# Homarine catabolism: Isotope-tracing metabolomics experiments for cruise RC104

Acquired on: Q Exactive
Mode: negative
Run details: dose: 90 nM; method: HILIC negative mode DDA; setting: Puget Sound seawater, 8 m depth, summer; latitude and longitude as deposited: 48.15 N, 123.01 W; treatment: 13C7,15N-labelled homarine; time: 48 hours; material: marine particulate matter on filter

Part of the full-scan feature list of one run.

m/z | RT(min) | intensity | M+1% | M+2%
84.0190 | 12.01 | 1.4e4 | - | -
211.9117 | 12.01 | 1.4e4 | - | -
134.0712 | 12.01 | 1.4e4 | - | -
214.0809 | 12.03 | 1.1e5 | - | -
95.0237 | 12.03 | 3.9e4 | - | -
85.0282 | 12.03 | 3.7e4 | - | -
186.0777 | 12.03 | 2.1e4 | - | -
127.0501 | 12.03 | 1.8e4 | - | -
135.0552 | 12.03 | 1.4e4 | - | -
96.9760 | 12.05 | 6.7e4 | - | -
206.1623 | 12.05 | 1.6e4 | - | -
116.8985 | 12.05 | 1.4e4 | - | -
211.2791 | 12.07 | 3.4e4 | - | -
135.9815 | 12.07 | 2.8e4 | - | -
113.0231 | 12.07 | 1.7e4 | - | -
316.9012 | 12.07 | 1.7e4 | - | -
118.0034 | 12.07 | 1.5e4 | - | -
230.9541 | 12.07 | 1.5e4 | - | -
61.0029 | 12.07 | 1.4e4 | - | -
61.0004 | 12.10 | 9.5e4 | - | -
162.0663 | 12.10 | 2.2e4 | - | -
144.0556 | 12.10 | 2.0e4 | - | -
189.0774 | 12.10 | 1.9e4 | - | -
202.0726 | 12.10 | 1.7e4 | - | -
123.0187 | 12.10 | 1.5e4 | - | -
264.9105 | 12.10 | 1.4e4 | - | -
136.0505 | 12.12 | 6.2e4 | - | -
148.0506 | 12.12 | 5.9e4 | - | -
130.0399 | 12.12 | 5.2e4 | - | -
118.0398 | 12.12 | 4.6e4 | - | -
157.0509 | 12.12 | 3.9e4 | - | -
171.0667 | 12.12 | 3.8e4 | - | -
159.0666 | 12.12 | 3.1e4 | - | -
149.0458 | 12.12 | 2.1e4 | - | -
160.0506 | 12.12 | 1.7e4 | - | -
117.0192 | 12.12 | 1.4e4 | - | -
270.0655 | 12.16 | 2.6e4 | - | -
66.0084 | 12.16 | 2.5e4 | - | -
116.0241 | 12.16 | 2.0e4 | - | -
61.0181 | 12.16 | 1.9e4 | - | -
138.0298 | 12.16 | 1.5e4 | - | -
136.8619 | 12.18 | 4.1e4 | - | -
212.1226 | 12.18 | 1.7e4 | - | -
178.8144 | 12.18 | 1.5e4 | - | -
174.8888 | 12.21 | 2.5e4 | - | -
300.9236 | 12.21 | 2.0e4 | - | -
126.9037 | 12.21 | 2.0e4 | - | -
263.9114 | 12.21 | 2.0e4 | - | -
61.1150 | 12.23 | 7.9e4 | - | -
211.2789 | 12.23 | 4.4e4 | - | -
212.8740 | 12.23 | 4.2e4 | - | -
340.9161 | 12.23 | 1.6e4 | - | -
127.8961 | 12.23 | 1.4e4 | - | -
141.0003 | 12.25 | 6.1e4 | - | -
156.9421 | 12.25 | 4.4e4 | - | -
200.9530 | 12.25 | 1.4e4 | - | -
166.0533 | 12.27 | 5.3e4 | - | -
131.0450 | 12.27 | 2.9e4 | - | -
284.2673 | 12.27 | 1.7e4 | - | -
272.0539 | 12.29 | 2.1e4 | - | -
144.0141 | 12.29 | 1.5e4 | - | -
76.9967 | 12.29 | 1.4e4 | - | -
125.8990 | 12.32 | 3.8e4 | - | -
181.0133 | 12.34 | 1.9e4 | - | -
91.0207 | 12.36 | 5.3e4 | - | -
129.0545 | 12.36 | 1.8e4 | - | -
284.0085 | 12.36 | 1.7e4 | - | -
151.0615 | 12.38 | 1.1e5 | - | -
157.0147 | 12.38 | 7.6e4 | - | -
147.0418 | 12.38 | 6.7e4 | - | -
141.0002 | 12.38 | 6.6e4 | - | -
202.0027 | 12.38 | 3.4e4 | - | -
149.0548 | 12.38 | 3.3e4 | - | -
212.0172 | 12.38 | 3.3e4 | - | -
151.0552 | 12.38 | 2.8e4 | - | -
150.0582 | 12.38 | 2.7e4 | - | -
226.0177 | 12.38 | 2.6e4 | - | -
254.0281 | 12.38 | 2.0e4 | - | -
259.9936 | 12.38 | 1.8e4 | - | -
107.0651 | 12.38 | 1.7e4 | - | -
203.9910 | 12.38 | 1.6e4 | - | -
61.1149 | 12.41 | 7.5e4 | - | -
244.0158 | 12.41 | 4.9e4 | - | -
211.2789 | 12.41 | 4.1e4 | - | -
150.0518 | 12.41 | 2.2e4 | - | -
192.0387 | 12.41 | 1.5e4 | - | -
346.0554 | 12.41 | 1.3e4 | - | -
65.0132 | 12.43 | 5.7e4 | - | -
122.0346 | 12.43 | 5.5e4 | - | -
173.0823 | 12.43 | 1.5e4 | - | -
187.0617 | 12.45 | 1.6e4 | - | -
104.0340 | 12.47 | 3.8e4 | - | -
61.0163 | 12.47 | 2.4e4 | - | -
215.0449 | 12.47 | 1.8e4 | - | -
318.0578 | 12.51 | 5.9e4 | 26 | -
184.0619 | 12.51 | 1.7e4 | - | -
216.0883 | 12.51 | 1.6e4 | - | -
65.9972 | 12.51 | 1.6e4 | - | -
214.0809 | 12.54 | 1.2e5 | - | -
61.1148 | 12.54 | 7.2e4 | - | -
503.1612 | 12.54 | 2.2e4 | - | -
187.0258 | 12.54 | 1.9e4 | - | -
157.0509 | 12.56 | 4.2e4 | - | -
131.0337 | 12.56 | 3.7e4 | - | -
90.0084 | 12.56 | 3.4e4 | - | -
61.9980 | 12.56 | 2.9e4 | - | -
177.0772 | 12.56 | 2.0e4 | - | -
119.0602 | 12.56 | 2.0e4 | - | -
66.0084 | 12.56 | 1.7e4 | - | -
211.0664 | 12.56 | 1.5e4 | - | -
99.9244 | 12.56 | 1.3e4 | - | -
61.0007 | 12.58 | 1.1e5 | - | -
107.0238 | 12.58 | 4.3e4 | - | -
147.0665 | 12.58 | 3.0e4 | - | -
61.0166 | 12.58 | 2.8e4 | - | -
131.0814 | 12.58 | 2.6e4 | - | -
244.0587 | 12.60 | 3.7e4 | - | -
174.0874 | 12.60 | 2.6e4 | - | -
159.0288 | 12.60 | 1.7e4 | - | -
148.0451 | 12.60 | 1.5e4 | - | -
61.0024 | 12.60 | 1.5e4 | - | -
168.0268 | 12.62 | 3.6e4 | - | -
61.0361 | 12.62 | 3.2e4 | - | -
211.7865 | 12.62 | 1.3e4 | - | -
61.1151 | 12.64 | 8.0e4 | - | -
211.2788 | 12.64 | 4.3e4 | - | -
115.0388 | 12.64 | 2.6e4 | - | -
339.0236 | 12.64 | 2.2e4 | - | -
193.0709 | 12.66 | 3.4e4 | - | -
319.0503 | 12.66 | 2.9e4 | - | -
188.0225 | 12.66 | 2.3e4 | - | -
212.0258 | 12.66 | 1.8e4 | 58 | -
138.0297 | 12.66 | 1.3e4 | - | -
133.0508 | 12.68 | 5.8e4 | - | -
175.0617 | 12.68 | 4.2e4 | - | -
61.0359 | 12.68 | 2.8e4 | - | -
198.0779 | 12.68 | 2.3e4 | - | -
202.0726 | 12.68 | 2.3e4 | - | -
118.0034 | 12.68 | 1.7e4 | - | -
94.9916 | 12.70 | 2.4e4 | - | -
215.0821 | 12.70 | 1.8e4 | - | -
75.0074 | 12.73 | 6.0e4 | - | -
65.0132 | 12.73 | 5.3e4 | - | -
99.0186 | 12.73 | 4.0e4 | - | -
160.9532 | 12.73 | 1.5e4 | - | -
92.0240 | 12.75 | 1.1e5 | - | -
82.0285 | 12.75 | 8.5e4 | - | -
68.0128 | 12.75 | 8.2e4 | - | -
98.0234 | 12.75 | 5.4e4 | - | -
124.0504 | 12.75 | 5.0e4 | - | -
110.0346 | 12.75 | 4.9e4 | - | -
66.0084 | 12.75 | 3.7e4 | - | -
61.0184 | 12.75 | 2.8e4 | - | -
65.9972 | 12.75 | 2.5e4 | - | -
106.9424 | 12.75 | 2.1e4 | - | -
212.8760 | 12.75 | 2.1e4 | - | -
108.0554 | 12.75 | 1.9e4 | - | -
84.0190 | 12.75 | 1.9e4 | - | -
164.0455 | 12.75 | 1.7e4 | - | -
69.0081 | 12.75 | 1.6e4 | - | -
139.0501 | 12.75 | 1.5e4 | - | -
116.0340 | 12.75 | 1.5e4 | - | -
116.9582 | 12.75 | 1.4e4 | - | -
165.0771 | 12.75 | 1.3e4 | - | -
160.0613 | 12.75 | 1.3e4 | - | -
215.9920 | 12.77 | 6.7e4 | - | -
182.0579 | 12.77 | 3.1e4 | - | -
114.0184 | 12.77 | 2.5e4 | - | -
206.1622 | 12.77 | 1.6e4 | - | -
157.0105 | 12.77 | 1.5e4 | - | -
161.0444 | 12.79 | 4.5e4 | - | -
121.0282 | 12.79 | 3.6e4 | - | -
80.0104 | 12.79 | 3.0e4 | - | -
212.1327 | 12.79 | 2.3e4 | - | -
665.2142 | 12.81 | 2.1e4 | - | -
172.0090 | 12.83 | 2.8e4 | - | -
212.1226 | 12.83 | 1.4e4 | - | -
94.9629 | 12.85 | 3.5e4 | - | -
341.1085 | 12.85 | 1.9e4 | - | -
110.0428 | 12.85 | 1.4e4 | - | -
143.0702 | 12.85 | 1.3e4 | - | -
147.0287 | 12.88 | 6.8e4 | 11 | -
61.0167 | 12.88 | 6.2e4 | - | -
212.2366 | 12.88 | 1.6e4 | - | -
171.0054 | 12.90 | 8.4e4 | - | -
96.9104 | 12.90 | 2.6e4 | - | -
125.0344 | 12.90 | 2.5e4 | - | -
137.0345 | 12.90 | 2.3e4 | - | -
140.0453 | 12.90 | 1.3e4 | - | -
170.8322 | 12.92 | 1.5e4 | - | -
154.0863 | 12.92 | 1.3e4 | - | -
415.1454 | 12.94 | 1.2e5 | - | -
157.9968 | 12.94 | 2.0e4 | - | -
145.0509 | 12.96 | 1.2e5 | - | -
147.0287 | 12.96 | 1.1e5 | 7 | -
131.0351 | 12.96 | 8.7e4 | - | -
105.0445 | 12.96 | 7.7e4 | - | -
148.0505 | 12.96 | 7.3e4 | - | -
123.0551 | 12.96 | 6.9e4 | - | -
136.0504 | 12.96 | 6.8e4 | - | -
134.0347 | 12.96 | 6.7e4 | - | -
122.0347 | 12.96 | 6.5e4 | - | -
130.0398 | 12.96 | 6.4e4 | - | -
118.0398 | 12.96 | 5.6e4 | - | -
163.0615 | 12.96 | 5.5e4 | - | -
171.0667 | 12.96 | 5.0e4 | - | -
157.0509 | 12.96 | 4.7e4 | - | -
159.0666 | 12.96 | 4.2e4 | - | -
189.0773 | 12.96 | 3.1e4 | - | -
144.0556 | 12.96 | 2.9e4 | - | -
160.0506 | 12.96 | 2.6e4 | - | -
146.0712 | 12.96 | 2.6e4 | - | -
146.0348 | 12.96 | 2.4e4 | - | -
129.0909 | 12.96 | 2.1e4 | - | -
94.0285 | 12.96 | 1.9e4 | - | -
100.9447 | 12.96 | 1.5e4 | - | -
135.0664 | 12.96 | 1.5e4 | - | -
61.0014 | 12.98 | 6.3e4 | - | -
61.0168 | 12.98 | 5.1e4 | - | -
93.0081 | 12.98 | 4.4e4 | - | -
162.0662 | 12.98 | 3.5e4 | - | -
133.0395 | 12.98 | 2.2e4 | - | -
78.9577 | 12.98 | 2.1e4 | - | -
172.0619 | 12.98 | 2.1e4 | - | -
323.0282 | 12.98 | 1.7e4 | - | -
123.0187 | 12.98 | 1.7e4 | - | -
228.0882 | 12.98 | 1.4e4 | - | -
166.0612 | 12.98 | 1.4e4 | - | -
239.1396 | 12.98 | 1.4e4 | - | -
61.0152 | 13.00 | 3.4e4 | - | -
160.9532 | 13.00 | 1.6e4 | - | -
174.9401 | 13.02 | 3.3e4 | - | -
61.1150 | 13.04 | 9.1e4 | - | -
211.2791 | 13.04 | 5.2e4 | - | -
212.8741 | 13.04 | 4.9e4 | - | -
172.0092 | 13.04 | 3.4e4 | - | -
94.9125 | 13.04 | 2.6e4 | - | -
214.0809 | 13.06 | 1.2e5 | - | -
141.0002 | 13.06 | 6.6e4 | - | -
100.0390 | 13.06 | 2.2e4 | - | -
89.0131 | 13.06 | 1.4e4 | - | -
134.9849 | 13.06 | 1.3e4 | - | -
88.0390 | 13.09 | 7.2e4 | - | -
121.0282 | 13.09 | 3.4e4 | - | -
125.8978 | 13.09 | 2.4e4 | - | -
129.0181 | 13.09 | 2.1e4 | - | -
157.0105 | 13.09 | 1.4e4 | - | -
212.1325 | 13.11 | 2.9e4 | - | -
96.9836 | 13.11 | 1.3e4 | - | -
120.0554 | 13.12 | 1.1e5 | - | -
131.0351 | 13.12 | 9.0e4 | - | -
61.0167 | 13.12 | 5.5e4 | - | -
95.0237 | 13.12 | 5.2e4 | - | -
111.0551 | 13.12 | 4.9e4 | - | -
171.0667 | 13.12 | 4.7e4 | - | -
108.0190 | 13.12 | 4.1e4 | - | -
121.0395 | 13.12 | 4.1e4 | - | -
162.0663 | 13.12 | 4.0e4 | - | -
138.0661 | 13.12 | 3.5e4 | - | -
149.0458 | 13.12 | 3.5e4 | - | -
125.0344 | 13.12 | 3.0e4 | - | -
116.0241 | 13.12 | 2.5e4 | - | -
202.0726 | 13.12 | 2.4e4 | - | -
108.0554 | 13.12 | 2.0e4 | - | -
150.0298 | 13.12 | 1.8e4 | - | -
129.0545 | 13.12 | 1.7e4 | - | -
120.0191 | 13.12 | 1.4e4 | - | -
140.0454 | 13.12 | 1.4e4 | - | -
110.0234 | 13.12 | 1.4e4 | - | -
152.0455 | 13.12 | 1.3e4 | - | -
167.9962 | 13.15 | 4.7e4 | - | -
150.9583 | 13.15 | 3.3e4 | - | -
100.0027 | 13.15 | 1.6e4 | - | -
171.1381 | 13.17 | 2.0e4 | - | -
61.0005 | 13.18 | 1.2e5 | - | -
212.1309 | 13.18 | 3.6e4 | - | -
215.0820 | 13.18 | 1.6e4 | - | -
61.0033 | 13.18 | 1.6e4 | - | -
141.0002 | 13.21 | 5.8e4 | - | -
61.1148 | 13.21 | 3.7e4 | - | -
121.0282 | 13.21 | 2.6e4 | - | -
154.0863 | 13.21 | 1.6e4 | - | -
118.0214 | 13.21 | 1.3e4 | - | -
211.2788 | 13.23 | 4.0e4 | - | -
235.1208 | 13.23 | 2.0e4 | - | -
61.0256 | 13.23 | 1.8e4 | - | -
212.0255 | 13.23 | 1.6e4 | - | -
177.0394 | 13.25 | 2.5e4 | - | -
258.9438 | 13.25 | 2.4e4 | - | -
263.9113 | 13.25 | 1.8e4 | - | -
172.0091 | 13.25 | 1.5e4 | - | -
301.9242 | 13.25 | 1.3e4 | - | -
61.0007 | 13.27 | 1.1e5 | - | -
61.0364 | 13.27 | 1.9e4 | - | -
267.9020 | 13.27 | 1.7e4 | - | -
92.9660 | 13.27 | 1.4e4 | - | -
214.0807 | 13.29 | 1.2e5 | - | -
245.9133 | 13.29 | 1.6e4 | - | -
61.1149 | 13.32 | 7.3e4 | - | -
101.0231 | 13.32 | 4.0e4 | - | -
212.0167 | 13.32 | 3.4e4 | - | -
66.0084 | 13.32 | 2.7e4 | - | -
142.9620 | 13.32 | 2.6e4 | - | -
136.8619 | 13.32 | 2.6e4 | - | -
421.0750 | 13.32 | 1.6e4 | - | -
200.9529 | 13.32 | 1.3e4 | - | -
210.0589 | 13.33 | 3.8e4 | - | -
273.1566 | 13.33 | 2.4e4 | - | -
301.1626 | 13.33 | 1.9e4 | - | -
157.0001 | 13.33 | 1.3e4 | - | -
61.0004 | 13.35 | 1.0e5 | - | -
145.0131 | 13.35 | 5.2e4 | - | -
61.0170 | 13.35 | 5.2e4 | - | -
90.0084 | 13.35 | 3.0e4 | - | -
241.9227 | 13.35 | 2.1e4 | - | -
211.9117 | 13.35 | 1.9e4 | - | -
94.9917 | 13.37 | 2.6e4 | - | -
212.2368 | 13.37 | 1.8e4 | - | -
214.0800 | 13.39 | 1.2e5 | - | -
116.8985 | 13.39 | 1.4e4 | - | -
333.0590 | 13.42 | 3.4e4 | - | -
61.0006 | 13.44 | 1.1e5 | - | -
166.0533 | 13.46 | 5.0e4 | - | -
263.9113 | 13.46 | 2.3e4 | - | -
232.9642 | 13.46 | 1.3e4 | - | -
259.1408 | 13.48 | 2.0e4 | - | -
166.0216 | 13.50 | 2.7e4 | - | -
61.0137 | 13.50 | 1.7e4 | - | -
105.9346 | 13.50 | 1.5e4 | - | -
132.0555 | 13.52 | 9.4e4 | - | -
61.1149 | 13.52 | 8.5e4 | - | -
211.2788 | 13.52 | 4.7e4 | - | -
131.0337 | 13.52 | 3.0e4 | - | -
255.9227 | 13.52 | 1.5e4 | - | -
118.0034 | 13.52 | 1.3e4 | - | -
141.0002 | 13.55 | 6.9e4 | - | -
80.9155 | 13.55 | 6.4e4 | - | -
140.0106 | 13.55 | 2.4e4 | - | -
356.8936 | 13.55 | 2.1e4 | - | -
164.0455 | 13.55 | 1.4e4 | - | -
61.0020 | 13.57 | 1.8e4 | - | -
142.9160 | 13.57 | 1.7e4 | - | -
256.9462 | 13.59 | 5.5e4 | - | -
190.9178 | 13.59 | 2.4e4 | - | -
293.1756 | 13.59 | 1.8e4 | - | -
127.8960 | 13.59 | 1.3e4 | - | -
214.0804 | 13.61 | 1.2e5 | - | -
175.0238 | 13.61 | 8.4e4 | - | -
94.9629 | 13.61 | 3.8e4 | - | -
115.0024 | 13.61 | 3.6e4 | - | -
274.9089 | 13.61 | 2.9e4 | - | -
271.9002 | 13.61 | 1.7e4 | - | -
166.9513 | 13.61 | 1.4e4 | - | -
61.0006 | 13.62 | 1.1e5 | - | -
96.9587 | 13.62 | 2.7e4 | - | -
136.8618 | 13.62 | 1.8e4 | - | -
244.9248 | 13.62 | 1.3e4 | - | -
116.9582 | 13.65 | 1.6e4 | - | -
211.2788 | 13.67 | 4.2e4 | - | -
322.9180 | 13.67 | 1.9e4 | - | -
61.0004 | 13.69 | 1.0e5 | - | -
61.0167 | 13.69 | 5.4e4 | - | -
212.0160 | 13.69 | 3.0e4 | - | -
121.0282 | 13.71 | 7.4e4 | - | -
248.9649 | 13.71 | 1.7e4 | - | -
212.2366 | 13.71 | 1.6e4 | - | -
117.0908 | 13.73 | 1.6e4 | - | -
174.9734 | 13.75 | 3.0e4 | - | -
82.0046 | 13.75 | 2.4e4 | - | -
152.9851 | 13.75 | 1.5e4 | - | -
156.9420 | 13.77 | 6.8e4 | - | -
107.0237 | 13.77 | 5.3e4 | - | -
61.0359 | 13.77 | 3.7e4 | - | -
93.0081 | 13.77 | 3.3e4 | - | -
134.0712 | 13.77 | 2.2e4 | - | -
123.0188 | 13.77 | 1.8e4 | - | -
264.9103 | 13.77 | 1.4e4 | - | -
212.8765 | 13.77 | 1.3e4 | - | -
212.1325 | 13.80 | 3.1e4 | - | -
61.0258 | 13.80 | 2.2e4 | - | -
264.9427 | 13.80 | 2.0e4 | - | -
61.1148 | 13.81 | 6.8e4 | - | -
156.9384 | 13.81 | 2.1e4 | - | -
241.9226 | 13.81 | 2.0e4 | - | -
296.8974 | 13.81 | 1.7e4 | - | -
136.9782 | 13.81 | 1.5e4 | - | -
139.0501 | 13.81 | 1.3e4 | - | -
61.0003 | 13.83 | 8.3e4 | - | -
271.9003 | 13.83 | 1.4e4 | - | -
253.9021 | 13.83 | 1.4e4 | - | -
274.9445 | 13.85 | 1.9e4 | - | -
222.9141 | 13.85 | 1.6e4 | - | -
172.9759 | 13.88 | 9.5e4 | - | -
94.9916 | 13.88 | 4.6e4 | - | -
155.9992 | 13.88 | 4.1e4 | - | -
212.0179 | 13.88 | 3.3e4 | - | -
141.0002 | 13.90 | 6.6e4 | - | -
137.0264 | 13.90 | 2.7e4 | - | -
134.0164 | 13.90 | 2.3e4 | - | -
92.9660 | 13.90 | 1.6e4 | - | -
